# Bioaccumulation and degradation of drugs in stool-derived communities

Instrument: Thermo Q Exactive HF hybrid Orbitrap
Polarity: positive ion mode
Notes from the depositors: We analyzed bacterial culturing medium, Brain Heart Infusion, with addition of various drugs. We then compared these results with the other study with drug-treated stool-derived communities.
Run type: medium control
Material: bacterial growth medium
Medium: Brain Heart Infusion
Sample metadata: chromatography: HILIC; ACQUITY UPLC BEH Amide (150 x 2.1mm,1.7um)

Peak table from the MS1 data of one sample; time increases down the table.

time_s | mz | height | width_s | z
164 | 293.134 | 2.6e5 | 6 | -
164 | 286.115 | 2.4e5 | 3 | -
164 | 392.134 | 2.1e5 | 2 | -
164 | 273.108 | 2.1e6 | 2 | -
164 | 335.095 | 1.2e6 | 2 | -
164 | 161.092 | 9.8e5 | 2 | -
164 | 128.071 | 6.7e5 | 3 | -
164 | 95.061 | 6.5e5 | 2 | -
164 | 184.072 | 6.1e5 | 2 | -
164 | 303.155 | 3.3e5 | 3 | -
164 | 267.171 | 2.8e5 | 3 | -
164 | 386.178 | 2.8e5 | 2 | -
164 | 351.069 | 2.5e5 | 2 | -
164 | 147.149 | 2.4e5 | 2 | -
164 | 247.129 | 2.0e6 | 3 | 1
164 | 263.150 | 1.9e6 | 2 | 1
164 | 175.108 | 1.5e6 | 5 | -
164 | 307.080 | 1.4e6 | 2 | -
164 | 67.280 | 1.3e6 | 2 | -
164 | 246.145 | 1.2e6 | 2 | -
164 | 270.121 | 1.0e6 | 3 | -
164 | 245.113 | 1.0e6 | 3 | -
164 | 110.071 | 9.9e5 | 3 | -
164 | 402.176 | 9.2e5 | 2 | 1
164 | 67.281 | 8.3e5 | 2 | -
164 | 222.097 | 8.2e5 | 3 | -
164 | 156.077 | 7.9e5 | 3 | -
164 | 156.093 | 6.3e5 | 2 | -
164 | 134.081 | 6.0e5 | 3 | -
164 | 497.236 | 6.0e5 | 2 | -
164 | 187.071 | 4.3e5 | 3 | -
164 | 204.087 | 4.0e5 | 3 | -
164 | 339.119 | 3.3e5 | 5 | -
164 | 330.130 | 2.9e5 | 2 | -
164 | 304.150 | 2.7e5 | 3 | -
164 | 194.048 | 2.6e5 | 2 | -
164 | 260.124 | 2.2e5 | 5 | -
164 | 234.097 | 2.1e5 | 2 | -
164 | 310.222 | 1.7e5 | 15 | -
165 | 180.087 | 2.3e6 | 3 | 1
165 | 111.056 | 1.8e6 | 7 | -
165 | 316.103 | 1.3e6 | 3 | 1
165 | 206.114 | 6.0e5 | 3 | -
165 | 308.197 | 3.9e5 | 3 | -
165 | 376.103 | 3.9e5 | 3 | -
165 | 516.208 | 3.2e5 | 2 | -
165 | 362.138 | 3.2e5 | 2 | -
165 | 116.144 | 2.8e5 | 15 | -
165 | 422.106 | 2.1e5 | 3 | -
165 | 314.085 | 1.6e6 | 2 | -
165 | 406.132 | 1.3e6 | 3 | 1
165 | 174.087 | 9.5e5 | 4 | -
165 | 148.072 | 9.4e5 | 2 | -
165 | 287.244 | 9.3e5 | 3 | 1
165 | 144.066 | 8.6e5 | 3 | -
165 | 213.098 | 7.3e5 | 3 | -
165 | 242.113 | 7.2e5 | 2 | -
165 | 504.193 | 5.6e5 | 2 | -
165 | 305.134 | 5.0e5 | 2 | -
165 | 113.035 | 3.2e5 | 4 | -
165 | 341.193 | 3.2e5 | 2 | -
165 | 236.113 | 3.0e5 | 3 | -
165 | 330.059 | 2.8e5 | 2 | -
165 | 275.135 | 2.7e5 | 4 | -
165 | 98.060 | 2.4e5 | 6 | -
165 | 231.170 | 1.9e5 | 2 | -
165 | 315.141 | 1.9e5 | 2 | -
166 | 418.155 | 2.3e6 | 2 | 1
166 | 486.197 | 1.8e6 | 2 | 1
166 | 206.102 | 1.8e6 | 4 | 1
166 | 228.098 | 1.7e6 | 2 | 1
166 | 274.092 | 1.6e6 | 2 | -
166 | 243.145 | 1.6e6 | 2 | -
166 | 303.119 | 1.3e6 | 3 | 1
166 | 325.113 | 1.1e6 | 2 | -
166 | 707.222 | 1.1e6 | 2 | -
166 | 252.171 | 1.1e6 | 3 | -
166 | 230.115 | 8.3e5 | 3 | -
166 | 571.234 | 7.8e5 | 2 | 1
166 | 343.124 | 7.5e5 | 2 | -
166 | 292.103 | 7.5e5 | 2 | -
166 | 328.114 | 7.3e5 | 2 | -
166 | 266.123 | 7.0e5 | 5 | -
166 | 152.038 | 5.9e5 | 2 | -
166 | 144.982 | 5.8e5 | 19 | -
166 | 145.050 | 5.3e5 | 2 | -
166 | 127.039 | 5.2e5 | 2 | -
166 | 97.029 | 4.5e5 | 2 | -
166 | 116.071 | 4.1e5 | 5 | -
166 | 227.139 | 3.8e5 | 2 | -
166 | 157.053 | 3.2e5 | 4 | -
166 | 289.092 | 3.2e5 | 2 | -
166 | 315.177 | 3.2e5 | 3 | -
166 | 146.980 | 3.1e5 | 20 | -
166 | 384.150 | 3.0e5 | 3 | -
166 | 163.060 | 2.9e5 | 2 | -
166 | 443.048 | 2.8e5 | 3 | -
166 | 270.109 | 2.6e5 | 3 | -
166 | 91.275 | 2.5e5 | 2 | -
166 | 158.058 | 2.5e5 | 4 | -
